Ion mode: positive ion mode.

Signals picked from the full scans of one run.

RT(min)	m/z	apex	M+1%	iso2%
17.28	644.602	4.9e1	-	-
17.28	658.618	4.1e1	-	-
17.28	629.566	3.1e1	-	-
17.28	641.572	2.7e1	-	-
17.28	778.747	1.9e1	-	-
17.28	301.166	1.0e1	-	-
17.29	607.587	5.2e1	-	-
17.29	678.673	5.0e1	-	-
17.29	609.595	4.2e1	-	-
17.29	536.509	3.9e1	-	-
17.29	683.628	3.4e1	-	-
17.29	738.690	2.2e1	-	-
17.30	665.658	4.1e1	-	-
17.30	600.541	3.5e1	-	-
17.30	524.524	3.3e1	-	-
17.30	684.640	3.2e1	-	-
17.30	695.650	3.0e1	-	-
17.30	589.543	3.0e1	-	-
17.30	480.456	1.3e1	-	-
17.31	564.543	5.6e1	-	-
17.31	651.645	4.9e1	-	-
17.31	550.536	4.7e1	-	-
17.31	182.194	4.7e1	-	-
17.31	716.679	3.9e1	-	-
17.31	560.513	3.0e1	-	-
17.31	714.687	2.6e1	-	-
17.31	735.722	2.0e1	-	-
17.31	559.486	2.0e1	-	-
17.31	754.707	1.6e1	-	-
17.31	495.464	1.4e1	-	-
17.32	650.641	6.1e1	-	-
17.32	601.552	4.2e1	-	-
17.32	553.539	3.8e1	-	-
17.32	671.615	3.5e1	-	-
17.32	546.495	3.0e1	-	-
17.32	679.681	2.7e1	-	-
17.32	746.697	2.4e1	-	-
17.32	557.476	1.9e1	-	-
17.32	655.671	1.9e1	-	-
17.32	766.725	1.8e1	-	-
17.32	731.706	1.3e1	-	-
17.32	584.470	1.2e1	-	-
17.32	149.933	1.1e1	-	-
17.33	554.564	4.6e1	-	-
17.33	616.574	4.4e1	-	-
17.33	645.600	4.0e1	-	-
17.33	539.527	3.2e1	-	-
17.33	494.473	1.8e1	-	-
17.33	751.519	1.8e1	-	-
17.33	597.462	1.1e1	-	-
17.34	662.643	5.1e1	-	-
17.34	534.505	3.3e1	-	-
17.34	217.106	2.9e1	-	-
17.34	129.991	2.3e1	-	-
17.34	770.714	1.8e1	-	-
17.34	664.663	4.7e1	-	-
17.34	619.590	4.4e1	-	-
17.34	661.631	4.2e1	-	-
17.34	687.656	3.2e1	-	-
17.34	587.520	3.1e1	-	-
17.34	723.679	2.7e1	-	-
17.34	685.633	2.5e1	-	-
17.34	481.445	1.2e1	-	-
17.35	633.596	4.4e1	-	-
17.35	686.651	3.6e1	-	-
17.35	642.588	3.2e1	-	-
17.35	655.599	2.7e1	-	-
17.35	265.969	2.4e1	-	-
17.35	764.557	1.3e1	-	-
17.36	602.557	4.8e1	-	-
17.36	690.661	4.3e1	-	-
17.36	565.541	3.5e1	-	-
17.36	575.526	3.3e1	-	-
17.36	717.663	2.9e1	-	-
17.36	657.597	2.7e1	-	-
17.36	443.337	2.7e1	-	-
17.36	586.503	2.2e1	-	-
17.36	742.700	2.0e1	-	-
17.36	542.452	1.2e1	-	-
17.37	647.630	4.0e1	-	-
17.37	687.639	3.3e1	-	-
17.37	521.475	2.2e1	-	-
17.37	750.727	2.1e1	-	-
17.37	585.491	2.0e1	-	-
17.37	558.496	2.0e1	-	-
17.37	611.522	1.3e1	-	-
17.37	497.485	1.3e1	-	-
17.38	578.560	6.0e1	-	-
17.38	618.587	5.7e1	-	-
17.38	674.646	5.2e1	-	-
17.38	129.988	2.2e1	-	-
17.39	635.621	5.2e1	-	-
17.39	524.513	4.3e1	-	-
17.39	548.521	3.9e1	-	-
17.39	629.564	3.0e1	-	-
17.39	518.464	2.1e1	-	-
17.39	506.463	1.9e1	-	-
17.39	250.178	1.5e1	-	-
17.39	526.440	1.4e1	-	-
17.39	764.526	1.1e1	-	-
17.39	593.573	5.6e1	-	-
17.39	617.567	4.4e1	-	-
17.39	736.716	3.0e1	-	-
17.39	571.489	2.5e1	-	-
17.39	355.281	1.7e1	-	-
17.39	753.732	1.4e1	-	-
17.40	642.594	3.6e1	-	-
17.40	668.623	3.5e1	-	-
17.40	510.503	3.0e1	-	-
17.40	597.615	1.8e1	-	-
17.40	772.741	1.6e1	-	-
17.41	617.576	4.9e1	-	-
17.41	273.169	4.7e1	-	-
17.41	565.549	3.6e1	-	-
17.41	560.510	3.5e1	-	-
17.41	553.548	3.3e1	-	-
17.41	670.609	3.1e1	-	-
17.41	712.654	2.6e1	-	-
17.41	682.642	2.5e1	-	-
17.41	215.127	2.2e1	-	-
17.41	515.443	1.3e1	-	-
17.41	669.743	1.0e1	-	-
17.42	664.659	5.5e1	-	-
17.42	576.550	5.2e1	-	-
17.42	552.548	5.2e1	-	-
17.42	577.544	4.0e1	-	-
17.42	551.529	3.5e1	-	-
17.42	496.483	2.6e1	-	-
17.43	638.655	4.5e1	-	-
17.43	579.558	4.3e1	-	-
17.43	581.563	3.5e1	-	-
17.43	561.511	2.9e1	-	-
17.43	738.689	2.4e1	-	-
17.43	711.661	2.2e1	-	-
17.44	648.637	6.3e1	-	-
17.44	659.624	4.2e1	-	-
17.44	679.674	3.7e1	-	-
17.44	573.512	3.2e1	-	-
17.44	226.958	2.8e1	-	-
17.44	520.480	2.4e1	-	-
17.44	699.634	2.2e1	-	-
17.45	620.607	6.0e1	-	-
17.45	661.635	4.5e1	-	-
17.45	663.639	4.0e1	-	-
17.45	601.537	3.7e1	-	-
17.45	522.493	3.5e1	-	-
17.45	764.718	2.4e1	-	-
17.45	484.488	2.2e1	-	-
17.45	555.571	2.1e1	-	-
17.45	575.410	1.3e1	-	-
17.45	610.613	5.8e1	-	-
17.45	649.633	4.4e1	-	-
17.45	629.582	3.5e1	-	-
17.45	339.344	3.0e1	-	-
17.45	547.498	2.4e1	-	-
17.45	124.093	1.7e1	-	-
17.46	637.634	5.0e1	-	-
17.46	574.524	4.4e1	-	-
17.46	692.677	4.0e1	-	-
17.46	563.532	3.9e1	-	-
17.46	645.589	3.7e1	-	-
17.46	684.620	3.2e1	-	-
17.46	724.678	2.9e1	-	-
17.47	606.593	6.0e1	-	-
17.47	568.575	5.2e1	-	-
17.47	605.566	5.0e1	-	-
17.47	492.459	1.8e1	-	-
17.48	553.538	4.3e1	-	-
17.48	704.688	4.1e1	-	-
17.48	519.460	2.0e1	-	-
17.48	505.446	1.6e1	-	-
17.49	621.607	4.9e1	-	-
17.49	105.963	1.1e1	-	-
17.50	562.526	5.7e1	-	-
17.50	158.969	2.1e1	-	-
17.50	768.723	1.0e1	-	-
17.50	609.601	5.2e1	-	-
17.50	588.541	4.1e1	-	-
17.50	549.510	3.5e1	-	-
17.51	648.626	5.9e1	-	-
17.51	644.605	4.8e1	-	-
17.51	621.598	4.5e1	-	-
17.51	600.548	3.3e1	-	-
17.51	532.474	3.1e1	-	-
17.51	656.617	2.6e1	-	-
17.51	482.464	1.8e1	-	-
17.51	761.664	1.7e1	-	-
17.51	124.089	1.0e1	-	-
17.52	622.610	5.7e1	-	-
17.52	578.555	5.6e1	-	-
17.52	540.543	4.9e1	-	-
17.52	616.565	4.5e1	-	-
17.52	579.557	3.6e1	-	-
17.52	617.574	3.0e1	-	-
17.52	758.710	2.3e1	-	-
17.53	646.618	6.0e1	-	-
17.53	652.656	5.0e1	-	-
17.53	631.587	4.8e1	-	-
17.53	678.673	4.7e1	-	-
17.53	688.664	4.4e1	-	-
